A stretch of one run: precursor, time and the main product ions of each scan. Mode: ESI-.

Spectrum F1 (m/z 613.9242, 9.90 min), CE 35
mass:
595.4669 567.8806 529.6620
RelativeIntensity:
881 1000 713

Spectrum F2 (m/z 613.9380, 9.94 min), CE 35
mass:
595.6476 584.8543 571.0824 568.1220 538.0588
RelativeIntensity:
760 332 260 1000 382

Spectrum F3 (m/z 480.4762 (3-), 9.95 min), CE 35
mass:
687.6017 462.9095 457.5513 437.0567 436.0007 435.2682 422.8820 390.9316 332.5086 219.0635
RelativeIntensity:
201 314 1000 433 657 400 226 243 209 280

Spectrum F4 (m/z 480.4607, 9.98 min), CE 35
mass:
463.0793 461.9979 458.1524 433.8094 416.9083 334.0513 331.1575
RelativeIntensity:
356 617 465 1000 943 307 237

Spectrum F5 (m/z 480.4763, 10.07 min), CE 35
mass:
471.3630 462.8432 461.8565 445.4801 436.9458 427.9576 412.0860 390.1382 224.0763 197.7913
RelativeIntensity:
454 179 1000 568 461 406 228 314 297 264

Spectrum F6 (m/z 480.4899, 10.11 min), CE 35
mass:
464.9201 461.8454 460.7233 435.7547 434.0819 419.0664 406.8925 405.8360 333.9495 331.3096
RelativeIntensity:
220 1000 221 204 542 147 309 130 228 159

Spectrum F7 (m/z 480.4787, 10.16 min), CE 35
mass:
472.1389 471.4984 470.7071 468.3923 461.9458 434.7421 433.8204 427.6688 373.3051 323.9213
RelativeIntensity:
676 972 705 205 1000 430 991 188 436 322

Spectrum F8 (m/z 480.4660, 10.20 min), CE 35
mass:
462.6353 461.8530 460.0243 456.6454 434.8711 406.6472
RelativeIntensity:
712 1000 335 722 920 251

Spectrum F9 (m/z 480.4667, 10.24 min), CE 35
mass:
470.8932 461.8209 456.9107 436.8100 435.9828 435.1175 433.8586 406.0849 391.2674 336.0233
RelativeIntensity:
1000 360 412 273 297 154 403 289 175 155

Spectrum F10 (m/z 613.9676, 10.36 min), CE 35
mass:
568.4896 523.6814 398.5627
RelativeIntensity:
504 1000 927

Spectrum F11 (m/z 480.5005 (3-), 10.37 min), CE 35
mass:
461.7724 435.8616 434.9232 433.8124 412.7235 411.9809 408.2659 406.9576 356.0963
RelativeIntensity:
264 606 435 903 305 1000 245 491 511

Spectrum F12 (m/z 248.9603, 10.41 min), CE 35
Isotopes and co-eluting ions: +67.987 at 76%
mass:
205.0165 180.8873 112.8636
RelativeIntensity:
10 248 1000

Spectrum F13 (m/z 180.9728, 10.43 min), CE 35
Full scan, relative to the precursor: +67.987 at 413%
mass:
137.0188 112.9149
RelativeIntensity:
20 1000

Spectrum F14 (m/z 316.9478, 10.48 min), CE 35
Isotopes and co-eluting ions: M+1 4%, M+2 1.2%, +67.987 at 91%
mass:
248.8977 181.0131 112.9270
RelativeIntensity:
1000 169 56

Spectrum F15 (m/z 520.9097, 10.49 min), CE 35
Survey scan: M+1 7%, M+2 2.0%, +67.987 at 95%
mass:
384.7741 316.8771 248.9456
RelativeIntensity:
1000 159 117

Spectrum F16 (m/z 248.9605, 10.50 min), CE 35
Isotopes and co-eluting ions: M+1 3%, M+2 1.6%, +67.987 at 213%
mass:
180.9300 112.9311
RelativeIntensity:
228 1000

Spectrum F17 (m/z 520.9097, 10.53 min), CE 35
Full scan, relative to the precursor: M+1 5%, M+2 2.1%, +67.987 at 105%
mass:
452.6187 384.7246 316.8919 248.8843
RelativeIntensity:
484 1000 187 135

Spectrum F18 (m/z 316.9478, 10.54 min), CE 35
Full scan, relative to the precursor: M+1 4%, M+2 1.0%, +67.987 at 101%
mass:
248.9659 180.8993 113.0206
RelativeIntensity:
1000 167 64

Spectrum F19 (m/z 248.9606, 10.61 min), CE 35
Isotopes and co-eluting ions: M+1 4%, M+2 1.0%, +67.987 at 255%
mass:
180.9301 112.9545
RelativeIntensity:
233 1000

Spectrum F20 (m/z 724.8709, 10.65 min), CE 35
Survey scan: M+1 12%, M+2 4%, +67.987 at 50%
mass:
656.4477 636.9919 588.5523 520.6085 452.6617 384.7170 316.7602 248.9580
RelativeIntensity:
249 17 1000 320 418 40 97 48

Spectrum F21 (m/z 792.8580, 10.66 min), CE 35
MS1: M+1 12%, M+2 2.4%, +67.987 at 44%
mass:
725.0333 724.3895 656.5426 588.7028 521.3575 520.6699 452.9008 385.0684 317.0616 248.8753
RelativeIntensity:
49 519 1000 543 22 540 144 135 38 53

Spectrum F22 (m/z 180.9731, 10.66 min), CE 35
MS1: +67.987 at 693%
mass:
136.8840 112.8797
RelativeIntensity:
16 1000

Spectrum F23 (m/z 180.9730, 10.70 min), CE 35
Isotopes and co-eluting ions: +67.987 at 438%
mass:
136.9491 112.9611 96.9850
RelativeIntensity:
32 1000 12

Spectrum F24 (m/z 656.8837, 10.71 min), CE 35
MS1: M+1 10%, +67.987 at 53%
mass:
637.2419 610.3493 602.7901 589.1528 588.4737 566.4935 520.5743 452.7446 385.1755 316.8767
RelativeIntensity:
105 35 39 69 488 45 1000 156 47 33

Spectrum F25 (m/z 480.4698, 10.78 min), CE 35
mass:
461.9226 450.0806 434.4055 418.2826 413.0959 411.7443 396.1182 390.1225 348.1971 343.9308
RelativeIntensity:
210 284 855 189 1000 487 836 369 115 199

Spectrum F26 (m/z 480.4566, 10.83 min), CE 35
mass:
462.7049 461.8115 434.0289 427.3896 412.8529 408.7429 390.1504 301.2090
RelativeIntensity:
244 1000 616 762 723 388 595 244

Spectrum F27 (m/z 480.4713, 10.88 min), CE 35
mass:
462.9257 461.8701 456.9446 434.0975 406.7569 405.8354 321.0767
RelativeIntensity:
243 1000 811 216 142 124 224

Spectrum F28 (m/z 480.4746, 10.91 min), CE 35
mass:
471.6723 462.9276 459.8620 450.8815 435.1371 433.9294 417.8020 411.8130 406.8426 329.8737
RelativeIntensity:
135 533 272 271 259 1000 471 363 148 197

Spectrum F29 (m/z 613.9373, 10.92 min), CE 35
mass:
604.0980 580.4108 545.7964 530.0218 523.7575 495.4526 455.7236 421.8798
RelativeIntensity:
346 406 1000 399 105 345 132 626

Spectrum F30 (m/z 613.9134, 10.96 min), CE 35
mass:
595.2549 590.5258 583.0668 523.9843
RelativeIntensity:
422 1000 916 497

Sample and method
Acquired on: LTQ-FT (Thermo Fisher Scientific)
Run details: blank or medium control
Data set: LC-MS analysis of parsley
Accession: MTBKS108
